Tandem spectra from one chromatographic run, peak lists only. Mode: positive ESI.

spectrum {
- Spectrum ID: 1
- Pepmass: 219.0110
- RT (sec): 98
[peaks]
79.020	7
87.996	10
88.972	6
95.090	5
97.008	12
99.005	12
119.998	5
122.986	12
134.957	19
140.997	15
141.994	5
143.930	6
143.984	76
150.949	6
152.967	10
153.923	4
156.976	5
158.954	17
159.008	100
163.997	5
194.988	5
219.012	7
}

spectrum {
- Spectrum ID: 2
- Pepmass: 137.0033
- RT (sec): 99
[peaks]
74.974	5
76.994	11
77.986	9
85.987	4
86.003	22
86.993	49
87.929	11
87.987	7
95.010	100
95.044	5
96.001	65
96.995	10
99.003	5
104.000	13
104.014	19
116.008	9
117.957	4
120.965	6
}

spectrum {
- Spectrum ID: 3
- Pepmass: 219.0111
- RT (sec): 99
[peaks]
74.956	5
88.993	5
97.008	12
98.996	6
118.922	6
119.005	5
120.982	5
125.973	6
134.956	7
141.000	20
143.982	26
152.966	9
158.955	22
159.008	100
160.007	4
161.018	5
161.990	5
189.087	4
200.996	9
205.971	6
219.010	12
}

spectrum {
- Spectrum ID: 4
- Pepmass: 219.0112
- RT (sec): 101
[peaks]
79.022	4
95.011	8
97.011	12
99.003	13
120.026	5
127.003	8
133.912	7
140.997	28
143.961	6
143.983	54
144.187	4
144.972	5
145.979	5
153.917	4
158.959	14
159.008	100
161.991	8
168.946	6
177.017	4
183.067	4
192.965	5
219.011	20
}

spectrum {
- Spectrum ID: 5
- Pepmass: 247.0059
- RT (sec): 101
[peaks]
79.020	13
90.901	10
108.914	4
125.002	12
140.997	14
143.011	37
143.985	14
148.195	4
153.895	16
155.895	7
159.007	100
168.917	27
168.992	9
171.903	29
186.928	49
187.004	48
189.911	11
204.939	7
}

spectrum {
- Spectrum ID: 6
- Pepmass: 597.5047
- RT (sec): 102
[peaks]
136.974	8
152.948	16
170.961	12
172.997	12
188.972	8
321.922	11
350.972	7
395.488	9
442.484	7
451.493	8
453.949	7
498.499	14
507.500	8
519.491	44
520.005	7
528.452	14
528.499	100
529.000	19
529.501	8
537.499	15
545.487	7
565.973	9
}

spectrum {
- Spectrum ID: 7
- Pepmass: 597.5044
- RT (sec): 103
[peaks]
95.011	6
136.974	5
154.986	6
170.958	17
172.994	7
173.940	6
247.931	5
386.472	4
480.495	7
489.483	4
498.493	11
507.501	8
519.489	23
528.501	100
529.000	41
529.502	16
537.511	12
538.003	6
545.492	7
545.976	8
565.965	17
}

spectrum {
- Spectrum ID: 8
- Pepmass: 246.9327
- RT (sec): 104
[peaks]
90.899	10
97.008	9
108.913	7
125.000	23
140.997	21
141.017	13
143.012	97
143.983	24
153.894	45
153.967	5
159.007	100
160.005	6
168.919	34
168.994	33
171.904	66
171.976	7
173.905	9
186.928	84
187.002	67
189.914	12
204.938	10
}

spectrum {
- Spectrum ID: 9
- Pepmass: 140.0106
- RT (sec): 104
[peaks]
76.929	10
78.997	38
80.989	18
88.993	16
92.064	5
93.980	7
94.971	5
95.004	9
96.961	11
97.008	100
99.004	28
102.012	7
106.966	9
115.018	10
122.986	12
123.975	6
124.961	13
125.000	13
125.965	7
126.999	5
127.989	14
}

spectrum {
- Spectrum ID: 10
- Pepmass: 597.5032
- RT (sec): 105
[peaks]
136.976	4
152.945	5
154.988	11
155.934	5
170.954	10
172.996	5
186.987	4
247.931	9
395.486	9
442.483	5
451.498	9
453.952	6
498.495	8
507.501	6
519.498	34
519.997	6
528.499	100
528.997	39
529.495	15
537.502	9
545.487	12
545.959	5
}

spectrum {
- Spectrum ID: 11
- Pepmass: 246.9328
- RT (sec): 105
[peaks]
90.904	28
97.005	7
99.004	10
108.915	9
125.003	27
125.977	8
126.925	12
140.996	14
141.016	8
142.987	7
143.012	50
143.985	43
153.896	52
157.015	11
159.008	100
168.917	47
168.993	26
171.904	49
186.929	97
187.003	70
189.918	18
204.942	13
}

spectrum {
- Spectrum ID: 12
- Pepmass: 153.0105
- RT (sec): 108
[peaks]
76.963	6
78.996	20
87.908	5
88.989	5
90.979	5
97.008	100
101.014	29
104.996	21
108.991	7
109.012	5
110.021	17
118.017	10
118.994	6
120.994	5
123.008	15
123.977	9
132.014	10
139.003	11
140.979	36
141.020	33
141.987	13
150.963	8
}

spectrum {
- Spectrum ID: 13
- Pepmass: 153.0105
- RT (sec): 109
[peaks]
72.939	7
78.996	23
88.993	4
90.979	10
97.008	100
100.993	11
101.014	5
104.927	6
104.998	11
108.991	22
109.011	19
110.020	15
118.018	19
123.006	11
131.998	8
135.929	4
139.002	11
140.981	28
141.017	30
141.988	12
150.960	8
}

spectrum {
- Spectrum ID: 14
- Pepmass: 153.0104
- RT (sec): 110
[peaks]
78.996	26
79.024	17
90.943	6
90.980	8
97.008	100
100.995	6
101.016	10
104.996	19
106.976	6
108.991	9
109.011	14
110.020	38
118.017	24
122.966	10
123.007	16
124.973	10
139.003	12
140.980	34
141.017	14
141.987	18
142.995	5
150.946	6
}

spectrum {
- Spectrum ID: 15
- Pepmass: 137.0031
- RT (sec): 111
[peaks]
77.002	11
77.987	19
86.008	10
86.994	100
87.027	9
88.001	7
93.900	5
95.010	86
95.998	74
104.014	49
105.015	5
107.985	6
116.007	30
116.909	6
116.992	4
120.002	4
}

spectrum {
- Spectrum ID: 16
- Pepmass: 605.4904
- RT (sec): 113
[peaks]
137.922	10
152.948	38
155.933	24
170.927	6
170.958	73
171.954	6
173.946	10
188.967	12
247.932	9
321.930	13
433.944	7
489.487	6
536.488	8
545.491	100
545.989	18
546.502	7
565.970	12
566.491	11
575.489	23
}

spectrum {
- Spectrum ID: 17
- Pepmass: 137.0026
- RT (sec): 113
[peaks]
77.988	30
78.991	7
86.004	17
86.992	100
87.997	11
95.009	77
95.998	99
97.004	18
99.005	6
104.014	57
116.007	8
125.008	5
}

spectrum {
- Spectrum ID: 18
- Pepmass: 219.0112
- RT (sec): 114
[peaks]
97.007	5
98.998	10
108.964	5
122.982	11
134.955	7
140.997	27
143.983	27
158.954	7
159.008	100
175.036	4
201.002	7
219.011	9
}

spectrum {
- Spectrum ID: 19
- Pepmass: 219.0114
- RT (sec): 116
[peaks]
125.975	12
140.996	20
141.991	5
142.975	5
143.933	7
143.984	37
157.012	5
158.956	9
159.007	100
174.088	4
201.001	5
219.011	15
}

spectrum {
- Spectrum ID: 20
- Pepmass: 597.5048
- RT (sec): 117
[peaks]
95.013	5
136.974	12
152.946	6
154.985	9
172.997	6
175.988	5
185.952	5
247.934	5
339.946	7
395.484	12
451.495	7
453.946	6
498.502	7
507.497	9
519.491	14
528.497	100
529.001	23
529.503	11
537.507	12
545.960	5
565.967	10
566.951	6
}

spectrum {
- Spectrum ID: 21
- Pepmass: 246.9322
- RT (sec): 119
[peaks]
90.904	28
99.004	6
125.002	16
125.973	8
126.927	5
140.996	15
141.996	7
143.013	44
143.984	36
153.895	29
159.008	100
161.995	4
166.999	5
168.918	49
168.991	34
171.904	59
186.929	75
187.002	73
189.917	14
}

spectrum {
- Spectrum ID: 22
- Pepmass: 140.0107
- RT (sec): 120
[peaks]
78.993	25
79.022	12
79.992	5
80.993	44
87.996	9
88.993	11
89.995	10
90.987	9
91.981	6
97.008	79
97.992	15
99.002	100
106.958	24
109.977	5
110.007	10
111.994	9
118.997	13
120.988	15
124.965	26
125.959	9
125.973	14
129.971	7
}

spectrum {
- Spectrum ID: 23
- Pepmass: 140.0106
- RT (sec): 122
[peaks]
76.961	6
78.994	62
80.993	22
86.968	14
88.989	5
97.008	100
99.003	73
106.950	11
109.014	14
109.977	12
110.009	25
119.014	22
121.983	12
122.950	7
123.978	12
124.929	7
124.964	49
125.002	7
125.031	9
125.954	14
126.999	12
131.997	8
}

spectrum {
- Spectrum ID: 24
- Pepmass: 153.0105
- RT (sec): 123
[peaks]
78.996	33
88.978	9
91.955	5
92.950	5
97.007	100
101.014	33
104.961	5
104.995	29
106.995	6
108.993	13
109.012	8
110.020	8
113.965	7
118.018	7
121.998	6
122.966	16
123.008	15
123.975	10
138.966	6
140.981	15
141.015	47
150.964	8
}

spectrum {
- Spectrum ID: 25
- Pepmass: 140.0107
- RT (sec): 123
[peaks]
74.014	13
80.995	7
82.996	8
88.992	15
90.980	5
96.007	9
97.008	100
99.003	49
101.868	6
105.976	7
106.964	8
110.008	17
116.964	9
117.019	19
118.998	5
122.954	4
122.969	7
124.965	26
125.001	7
125.953	9
131.996	11
134.014	6
}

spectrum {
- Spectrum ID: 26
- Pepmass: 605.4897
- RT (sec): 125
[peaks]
137.924	11
150.952	9
152.949	55
155.934	21
168.966	12
170.959	79
171.955	8
173.945	14
188.969	25
247.933	12
319.939	6
321.938	8
489.467	6
536.484	6
537.280	5
545.489	100
545.999	10
546.489	17
565.957	10
566.494	8
566.976	6
575.490	18
}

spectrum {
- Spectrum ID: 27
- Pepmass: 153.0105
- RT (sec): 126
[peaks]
72.937	13
78.997	24
79.022	8
88.992	4
90.944	7
97.008	100
101.013	16
104.994	29
106.968	5
107.983	5
108.988	6
110.020	11
120.025	5
122.972	7
125.958	4
125.994	5
139.004	7
140.979	26
141.019	24
141.986	7
143.970	5
}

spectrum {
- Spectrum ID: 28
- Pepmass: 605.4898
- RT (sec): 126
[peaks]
137.924	13
150.955	6
152.948	58
155.936	20
168.961	9
170.958	100
171.962	9
172.957	5
173.945	6
188.969	11
247.929	9
321.930	6
489.486	7
527.478	6
528.488	6
536.476	9
545.490	93
545.991	19
546.493	8
566.476	10
566.964	8
575.490	19
}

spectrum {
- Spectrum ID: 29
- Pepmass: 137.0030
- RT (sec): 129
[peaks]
69.974	9
69.985	9
70.979	4
76.998	7
77.987	13
86.004	36
86.993	75
87.039	6
90.945	5
93.073	5
93.941	5
95.010	100
96.000	35
97.007	12
100.985	6
104.014	48
105.008	5
109.005	5
116.004	12
117.979	5
125.013	4
125.965	6
}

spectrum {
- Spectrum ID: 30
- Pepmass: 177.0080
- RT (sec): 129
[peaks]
76.997	4
86.003	23
86.994	13
87.998	5
95.010	100
96.007	22
97.004	7
104.014	32
105.012	14
116.007	12
117.006	14
125.013	7
126.008	9
147.007	9
}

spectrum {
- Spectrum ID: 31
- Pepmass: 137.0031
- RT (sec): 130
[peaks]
76.999	5
77.988	33
86.004	39
86.993	62
95.009	100
95.998	68
97.004	16
104.015	70
116.004	18
125.011	6
}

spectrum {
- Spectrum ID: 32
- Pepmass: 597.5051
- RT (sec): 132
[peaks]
154.985	10
170.959	4
172.999	6
247.936	13
442.493	5
451.496	9
453.954	5
507.500	11
519.494	30
519.991	7
528.499	100
528.998	24
529.497	8
537.506	10
545.956	7
565.966	6
}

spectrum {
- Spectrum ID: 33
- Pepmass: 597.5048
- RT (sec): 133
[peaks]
136.975	13
154.989	6
172.996	12
247.933	7
259.935	4
321.932	6
395.481	6
442.493	11
451.504	5
498.500	7
507.503	12
519.495	22
519.988	9
528.499	100
529.004	13
529.494	8
537.500	17
545.961	6
565.970	10
}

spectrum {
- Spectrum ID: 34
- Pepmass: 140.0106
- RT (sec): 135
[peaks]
76.964	8
78.998	38
80.993	49
88.994	25
90.987	14
97.006	100
99.003	47
100.997	15
102.994	7
103.973	6
104.961	6
107.964	11
108.972	12
109.976	10
110.009	8
120.999	6
122.967	8
122.981	11
124.927	13
124.964	25
125.005	9
}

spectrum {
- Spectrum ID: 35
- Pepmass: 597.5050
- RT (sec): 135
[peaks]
136.974	8
152.951	5
154.989	14
155.934	6
170.961	5
247.928	10
395.487	5
433.944	4
451.495	9
472.480	5
498.493	10
507.509	15
519.494	41
519.743	5
528.497	100
528.682	6
529.002	20
529.499	12
537.504	16
538.003	8
545.957	5
565.967	10
}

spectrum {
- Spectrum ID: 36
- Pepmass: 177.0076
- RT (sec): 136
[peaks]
77.988	6
86.003	28
86.994	15
87.998	8
91.056	10
95.009	100
96.006	35
97.003	10
104.014	46
105.012	12
107.997	5
116.006	22
117.006	17
118.994	5
125.011	18
126.008	10
147.008	7
}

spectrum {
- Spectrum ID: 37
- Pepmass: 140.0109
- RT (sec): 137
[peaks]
76.963	7
78.959	14
78.998	10
80.991	23
88.996	19
90.963	6
90.980	8
93.985	15
95.963	5
97.008	100
99.006	62
101.995	9
104.961	6
117.004	7
119.016	26
123.971	5
124.967	6
125.972	20
127.950	6
}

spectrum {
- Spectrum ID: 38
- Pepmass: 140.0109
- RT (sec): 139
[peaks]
78.996	45
81.017	9
88.002	14
93.989	21
95.963	7
97.008	100
99.004	90
101.990	11
103.992	11
107.974	14
110.007	9
115.018	13
120.988	9
121.995	7
122.950	11
122.984	6
123.993	9
124.964	17
124.984	10
127.951	15
}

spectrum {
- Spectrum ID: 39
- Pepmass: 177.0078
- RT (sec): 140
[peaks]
77.991	5
86.003	21
87.000	18
91.055	5
95.009	100
96.006	21
97.003	10
104.015	47
105.013	17
108.997	9
116.006	20
117.005	16
118.000	12
125.011	13
126.011	10
146.007	5
147.005	8
}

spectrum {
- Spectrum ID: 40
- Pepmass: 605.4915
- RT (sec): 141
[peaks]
124.100	5
137.922	7
150.952	4
152.947	66
155.935	19
168.964	10
170.959	100
171.962	12
172.954	5
188.970	23
454.938	6
489.480	5
536.482	10
544.984	5
545.487	55
545.986	6
546.480	19
565.973	5
566.488	4
569.557	4
575.487	17
576.498	5
}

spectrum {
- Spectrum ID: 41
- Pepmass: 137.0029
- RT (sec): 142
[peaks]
76.997	5
77.988	6
86.004	34
86.994	60
95.010	100
95.999	53
97.005	9
102.953	7
104.014	28
107.001	7
116.005	21
125.009	5
}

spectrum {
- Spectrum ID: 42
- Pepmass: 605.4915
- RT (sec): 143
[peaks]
137.923	13
150.956	8
152.948	38
155.934	22
156.944	11
168.963	15
170.957	95
173.943	13
211.093	8
247.930	9
248.919	8
299.980	10
321.929	17
323.995	10
544.990	15
545.487	100
545.984	12
547.488	9
565.974	10
566.503	12
566.751	18
575.477	18
}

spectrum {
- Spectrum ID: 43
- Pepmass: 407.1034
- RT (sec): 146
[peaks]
91.056	11
93.074	14
103.055	14
105.044	9
119.050	30
121.065	13
131.050	25
146.995	8
147.045	100
149.061	33
159.046	18
177.005	11
177.055	19
191.072	23
219.013	11
221.006	8
237.029	29
239.021	17
257.035	31
264.060	29
279.038	29
321.047	8
}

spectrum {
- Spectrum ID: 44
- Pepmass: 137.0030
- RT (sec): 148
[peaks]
77.001	7
77.988	20
80.927	5
86.001	33
86.955	5
86.994	100
95.009	78
95.999	72
97.000	7
102.950	5
104.014	40
105.004	6
109.007	4
116.005	22
119.921	7
125.010	5
}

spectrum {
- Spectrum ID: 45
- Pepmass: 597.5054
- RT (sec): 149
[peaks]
136.976	8
154.985	8
172.997	6
321.928	4
460.503	5
472.488	5
498.494	13
507.500	17
519.491	25
519.992	11
528.499	100
529.003	24
529.497	16
537.507	6
537.853	4
537.995	7
565.954	5
}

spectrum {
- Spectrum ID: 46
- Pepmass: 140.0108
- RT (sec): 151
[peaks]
78.964	15
78.997	58
79.021	11
80.985	18
81.002	11
86.002	11
88.991	11
97.006	100
99.003	57
105.972	12
108.966	11
109.977	8
111.003	11
117.008	27
118.988	5
120.954	9
124.965	33
125.975	10
134.997	8
}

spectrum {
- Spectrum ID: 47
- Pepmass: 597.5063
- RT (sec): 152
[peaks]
95.011	5
136.976	14
154.986	14
170.964	6
175.989	6
179.070	8
181.050	7
247.934	4
256.971	7
362.915	5
451.497	8
454.955	5
498.494	20
507.502	13
519.493	27
519.998	17
528.497	100
528.997	16
529.498	6
537.510	15
545.491	5
565.977	7
}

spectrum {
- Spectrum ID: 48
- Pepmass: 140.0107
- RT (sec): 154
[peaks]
76.963	13
78.996	53
80.995	41
90.986	14
97.009	100
98.999	66
101.987	16
105.967	13
106.952	19
108.972	20
110.008	39
110.985	10
115.018	16
118.990	18
120.950	12
122.019	16
123.009	22
123.989	17
124.963	59
125.004	31
125.967	13
127.988	19
}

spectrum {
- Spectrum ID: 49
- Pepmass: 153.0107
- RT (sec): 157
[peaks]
72.940	7
74.931	15
78.996	47
90.948	9
90.981	14
92.010	7
97.008	100
97.994	7
101.016	9
102.115	10
106.988	7
108.993	10
109.013	30
110.021	9
114.007	13
118.021	6
122.972	20
123.134	7
139.004	14
140.981	37
141.015	43
141.988	25
}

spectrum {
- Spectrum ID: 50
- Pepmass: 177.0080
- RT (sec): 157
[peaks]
76.998	5
77.988	6
86.002	23
86.995	17
91.055	6
95.009	100
96.007	23
104.016	45
105.015	7
107.002	7
116.007	24
117.004	14
118.001	8
125.010	7
126.010	7
147.007	7
}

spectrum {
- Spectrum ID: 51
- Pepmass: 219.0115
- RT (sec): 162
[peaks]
79.020	4
81.983	4
97.011	15
122.987	5
125.974	12
126.990	5
134.958	6
140.999	10
143.930	8
143.985	38
145.978	6
158.956	6
158.979	11
159.008	100
161.991	5
178.943	4
201.003	6
219.010	6
}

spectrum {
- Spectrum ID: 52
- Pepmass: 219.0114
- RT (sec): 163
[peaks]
95.008	4
99.006	10
108.013	4
122.985	11
125.973	13
134.956	11
140.998	20
143.931	9
143.984	43
158.958	9
159.008	100
176.995	4
201.000	5
219.008	4
}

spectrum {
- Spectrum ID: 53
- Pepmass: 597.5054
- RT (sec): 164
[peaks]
136.975	9
154.985	11
173.001	7
250.919	4
451.490	4
507.490	4
519.488	20
528.499	100
529.008	12
537.506	9
538.013	6
545.953	6
565.967	7
}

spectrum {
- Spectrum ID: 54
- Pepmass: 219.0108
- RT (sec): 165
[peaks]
78.998	7
99.003	11
125.977	5
134.955	4
140.995	8
143.985	40
157.009	4
158.950	8
159.008	100
163.994	4
168.953	4
219.010	6
}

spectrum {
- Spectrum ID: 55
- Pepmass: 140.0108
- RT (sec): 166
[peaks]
76.964	38
78.957	15
88.991	40
90.019	19
97.008	100
99.005	99
101.994	12
108.968	23
110.985	8
116.998	19
117.017	14
124.964	48
124.999	15
127.000	19
}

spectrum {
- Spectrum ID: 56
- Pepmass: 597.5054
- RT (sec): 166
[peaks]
95.008	7
136.974	13
154.984	5
170.955	11
245.935	5
395.475	4
442.493	6
498.498	4
507.502	6
519.491	19
519.986	6
521.534	5
528.499	100
529.001	19
529.502	6
537.505	9
538.003	6
540.034	5
545.957	5
565.961	10
}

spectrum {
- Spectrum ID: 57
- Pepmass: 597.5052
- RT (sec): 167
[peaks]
95.012	5
136.974	10
154.985	8
170.956	6
172.996	6
250.923	4
256.939	4
472.494	6
507.504	7
519.495	24
519.731	5
520.561	4
528.499	100
528.999	17
529.500	8
537.504	11
538.018	5
565.962	6
}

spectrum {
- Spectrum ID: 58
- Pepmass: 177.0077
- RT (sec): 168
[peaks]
76.997	8
86.004	24
86.995	20
87.997	5
91.057	7
95.010	100
96.006	35
97.003	6
104.015	56
105.010	12
108.995	5
116.006	30
117.004	15
118.001	11
125.011	10
126.010	10
147.006	13
}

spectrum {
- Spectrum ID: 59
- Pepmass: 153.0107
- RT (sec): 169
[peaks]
74.930	20
78.997	41
79.018	8
90.978	21
92.945	12
97.008	100
101.013	18
104.996	7
107.982	6
110.022	27
111.024	18
118.021	8
122.963	11
123.009	15
126.998	6
127.974	8
140.978	29
141.017	41
141.127	7
142.021	7
143.971	6
146.930	8
}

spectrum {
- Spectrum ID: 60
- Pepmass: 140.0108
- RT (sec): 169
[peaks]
78.997	17
79.020	42
80.991	21
89.008	25
97.007	86
97.990	27
99.003	89
101.999	19
106.954	17
107.009	23
108.953	20
117.017	30
119.014	18
120.994	22
122.985	16
124.967	100
125.973	31
126.987	21
127.958	17
}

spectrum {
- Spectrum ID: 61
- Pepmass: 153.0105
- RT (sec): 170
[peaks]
72.936	15
74.929	18
78.996	26
79.020	15
88.993	8
97.007	100
101.014	45
104.996	39
106.973	8
108.988	8
110.018	27
110.960	11
114.997	17
115.015	9
118.017	10
122.967	7
123.010	21
130.010	10
137.923	7
139.002	45
140.982	27
141.018	12
}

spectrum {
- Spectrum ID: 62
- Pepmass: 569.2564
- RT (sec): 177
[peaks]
95.086	11
107.086	11
135.117	7
147.116	8
161.134	12
189.164	10
201.008	9
203.023	15
203.180	17
219.018	20
237.029	32
255.044	8
279.037	8
425.098	62
426.106	8
427.364	9
467.112	44
468.113	8
469.251	8
491.245	100
491.747	42
492.247	10
}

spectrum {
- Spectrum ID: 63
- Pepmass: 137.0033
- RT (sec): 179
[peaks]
77.987	33
86.003	34
86.993	66
87.998	8
95.010	100
96.000	59
97.001	9
102.952	8
104.015	34
108.008	9
113.015	5
116.007	15
118.947	6
120.966	5
125.010	10
}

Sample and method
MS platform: Maxis II HD Bruker q-TOF
Study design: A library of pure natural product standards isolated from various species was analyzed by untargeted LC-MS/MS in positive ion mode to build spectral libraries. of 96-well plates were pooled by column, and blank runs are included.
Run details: run type: standard
Project: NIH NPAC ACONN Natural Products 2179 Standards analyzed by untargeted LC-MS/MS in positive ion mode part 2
